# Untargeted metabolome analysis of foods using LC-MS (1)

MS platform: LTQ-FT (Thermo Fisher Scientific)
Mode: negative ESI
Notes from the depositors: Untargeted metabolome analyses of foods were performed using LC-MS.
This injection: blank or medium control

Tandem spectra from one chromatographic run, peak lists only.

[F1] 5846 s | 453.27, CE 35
strong (>30%): 407.41
medium (5-30%): 434.96 200.98
weak (<5%): 391.72

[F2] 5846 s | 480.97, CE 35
strong (>30%): 463.28 330.95 281.09 423.36 434.22
medium (5-30%): 449.44 462.26 419.53 418.40 445.26 168.94 437.18 231.09 337.23 243.27 379.56 461.39 407.70 266.97 435.05 413.00 365.54 390.70 391.54 444.13 464.37 442.17 438.15 393.47 219.14
weak (<5%): 297.08 442.96 185.10 404.20 465.00 378.00

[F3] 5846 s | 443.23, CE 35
strong (>30%): 387.38 353.23
medium (5-30%): 424.57 425.37 388.53 399.36 383.12 375.11 379.51 295.17 201.12 335.34 355.76 398.39 407.21 389.38 313.39 400.19
weak (<5%): 179.04 251.31 371.49 267.20 413.34 253.36 337.31 213.10 393.20 299.36

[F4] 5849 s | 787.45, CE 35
strong (>30%): 456.24 457.38
medium (5-30%): 455.44 699.51 769.04 751.62 750.65 749.55 748.56 454.21 700.55
weak (<5%): 460.30 458.63 743.50

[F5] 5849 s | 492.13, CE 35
strong (>30%): 456.34 454.09
medium (5-30%): 455.27 475.32 473.47
weak (<5%): 343.16 445.62 471.27 447.75 457.78

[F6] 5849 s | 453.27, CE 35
strong (>30%): 407.33
medium (5-30%): 435.06 439.34 200.82
weak (<5%): 323.74 408.66 435.72

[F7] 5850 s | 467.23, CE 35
strong (>30%): 449.32
medium (5-30%): 450.32
weak (<5%): 451.40

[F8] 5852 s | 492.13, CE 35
strong (>30%): 456.24 454.16
medium (5-30%): 455.26
weak (<5%): 475.39 473.29

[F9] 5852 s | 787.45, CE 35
strong (>30%): 456.24 457.27
medium (5-30%): 455.40 454.25 749.39 751.56
weak (<5%): 750.62 699.34

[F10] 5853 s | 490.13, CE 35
strong (>30%): 454.19
weak (<5%): 455.27

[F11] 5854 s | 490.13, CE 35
strong (>30%): 454.19

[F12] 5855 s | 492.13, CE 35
strong (>30%): 456.28 454.21 455.42
weak (<5%): 457.20 475.41

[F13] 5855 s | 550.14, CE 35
strong (>30%): 454.17 219.88
medium (5-30%): 514.28 201.83 531.92
weak (<5%): 505.58 531.21

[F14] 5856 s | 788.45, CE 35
strong (>30%): 456.33 458.22 457.33
medium (5-30%): 750.38 769.92 751.50 455.37 701.63 752.56 454.28 700.45 742.09
weak (<5%): 441.56

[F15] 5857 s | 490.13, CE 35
strong (>30%): 454.24

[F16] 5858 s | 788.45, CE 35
strong (>30%): 458.32 457.26 456.30
medium (5-30%): 750.56 752.67 455.35 742.18 751.50 749.85 701.59
weak (<5%): 770.54 454.43

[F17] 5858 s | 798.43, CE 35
strong (>30%): 468.24 454.29
medium (5-30%): 762.30 752.51 751.61 453.49
weak (<5%): 781.06 439.39 750.96 763.51

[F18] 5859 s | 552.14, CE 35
strong (>30%): 456.25 221.71
medium (5-30%): 533.48 514.14 219.89 455.16 507.58 516.34 203.86 534.38 515.26 505.60 506.31 491.34 537.54 405.02 488.98
weak (<5%): 498.16 336.19 353.43 211.10 508.47 492.30 273.88 454.15

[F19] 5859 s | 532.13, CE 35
strong (>30%): 496.20
medium (5-30%): 243.86 497.26 495.53 513.54 514.29 242.86 284.90 515.10 481.38 355.01 257.91
weak (<5%): 341.08 486.25 327.14 271.90

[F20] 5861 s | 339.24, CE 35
strong (>30%): 321.26 183.10
medium (5-30%): 323.23 271.30 311.39 295.13 322.26 339.36
weak (<5%): 170.02 285.09 197.06 281.02

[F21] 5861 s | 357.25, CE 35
strong (>30%): 339.25
medium (5-30%): 341.44 215.14 340.82 299.22 323.24
weak (<5%): 263.22 297.25 313.24 185.14 213.13 173.01 285.21

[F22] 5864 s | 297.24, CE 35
strong (>30%): 253.33 279.22
medium (5-30%): 183.02 261.89 225.21
weak (<5%): 237.25 251.19 184.05

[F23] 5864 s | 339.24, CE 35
strong (>30%): 321.28 182.99
medium (5-30%): 323.33 271.24 295.03 184.00
weak (<5%): 311.22 196.98

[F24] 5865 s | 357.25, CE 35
strong (>30%): 339.26
medium (5-30%): 341.30 215.13 285.25 231.27 297.32 299.31
weak (<5%): 315.32 340.01 323.32 313.18

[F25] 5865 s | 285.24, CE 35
strong (>30%): 267.10
medium (5-30%): 239.40 268.05 241.07 249.14
weak (<5%): 269.08 223.32 225.12

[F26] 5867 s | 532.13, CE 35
strong (>30%): 496.23
medium (5-30%): 497.20 514.35 513.39 242.95 243.84 284.88 270.96 313.11 299.10 341.03 383.10 286.12 481.39
weak (<5%): 355.17 467.28 327.09 495.02 480.51 257.82 487.75 241.96 485.60 473.99 439.18 464.12 477.37 369.20 515.27 425.17

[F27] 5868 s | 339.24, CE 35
strong (>30%): 321.29 183.03
medium (5-30%): 323.17 271.24 184.12 295.25 170.06
weak (<5%): 281.13 311.19

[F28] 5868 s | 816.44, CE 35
strong (>30%): 780.28 485.15 798.18 779.47 770.16 457.37 486.32 685.16 667.79 729.41 805.23 473.58 704.54 742.77
medium (5-30%): 483.19 257.25 714.03 798.87 493.32 775.07 418.13 484.27 761.68 759.22 458.10 456.04 357.94 670.21

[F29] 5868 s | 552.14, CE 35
strong (>30%): 456.19 222.04 533.52 515.89 507.45 505.56 506.64
medium (5-30%): 493.50 494.29 534.24 219.97 221.29 535.26 453.70 283.02 537.40 536.30 508.62 492.73 510.22 203.87 467.49 330.49 331.31 489.78 483.33 329.37 416.38 307.77 279.28 428.28 213.88 427.15 356.21 513.92 524.23

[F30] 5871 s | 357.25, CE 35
strong (>30%): 339.33
medium (5-30%): 341.30 215.17 323.25 170.99
weak (<5%): 297.22 187.04 311.31 299.28 329.19

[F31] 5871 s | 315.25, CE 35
strong (>30%): 253.24 297.26
medium (5-30%): 271.22
weak (<5%): 279.08 298.93 255.39 181.06

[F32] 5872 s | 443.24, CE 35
strong (>30%): 387.35
medium (5-30%): 277.29 389.39 353.33 425.52 424.76 407.31 388.47 398.76 397.69 355.50 337.36 415.29 251.28 148.99 399.42 300.11 169.04
weak (<5%): 199.06 259.31 197.01 428.62 403.39 426.32 182.87 383.40 267.33

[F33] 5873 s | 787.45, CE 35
strong (>30%): 456.25
medium (5-30%): 457.37 699.61 454.38 748.62 455.07 751.52 750.44
weak (<5%): 741.43 769.57

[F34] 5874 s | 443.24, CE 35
strong (>30%): 387.46 388.51 389.32
medium (5-30%): 424.88 353.34 407.10 335.48 399.34 425.51 337.18 150.94 235.24 253.17 346.49 375.01 231.02 261.17 243.19 213.20 311.10
weak (<5%): 339.04 313.04 239.37 385.23 144.95 397.23 381.49 415.32 342.26 371.57 255.36 275.36

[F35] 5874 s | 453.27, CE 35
strong (>30%): 407.36
medium (5-30%): 435.10
weak (<5%): 406.70 200.92 436.16 417.34

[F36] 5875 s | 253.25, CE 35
strong (>30%): 237.30 235.25 225.23
medium (5-30%): 209.11 168.79 223.28 217.05 211.27 183.05 210.11 197.43 153.16 113.16 193.35 194.95 253.20 98.00
weak (<5%): 155.14 233.31 213.07 238.25 141.05 215.03 218.87 136.93 181.11 124.03 75.02

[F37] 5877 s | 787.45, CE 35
strong (>30%): 456.26
medium (5-30%): 457.31 454.28 751.57 455.36 750.84 699.58 700.52
weak (<5%): 749.44 441.30 768.74

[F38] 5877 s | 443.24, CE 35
strong (>30%): 387.41 425.24
medium (5-30%): 389.34 399.18 353.25 416.17 388.36 355.25 253.27 277.19 369.17 349.22 424.37 407.03
weak (<5%): 380.80 397.50 335.17 215.06 427.43 383.32 315.22 390.60 178.99 357.71 339.38 415.20 324.26 167.01 391.32

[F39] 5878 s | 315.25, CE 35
strong (>30%): 297.28 253.29
medium (5-30%): 271.31
weak (<5%): 270.48 279.31 299.16

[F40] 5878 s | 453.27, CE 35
strong (>30%): 407.32
medium (5-30%): 435.07 200.92
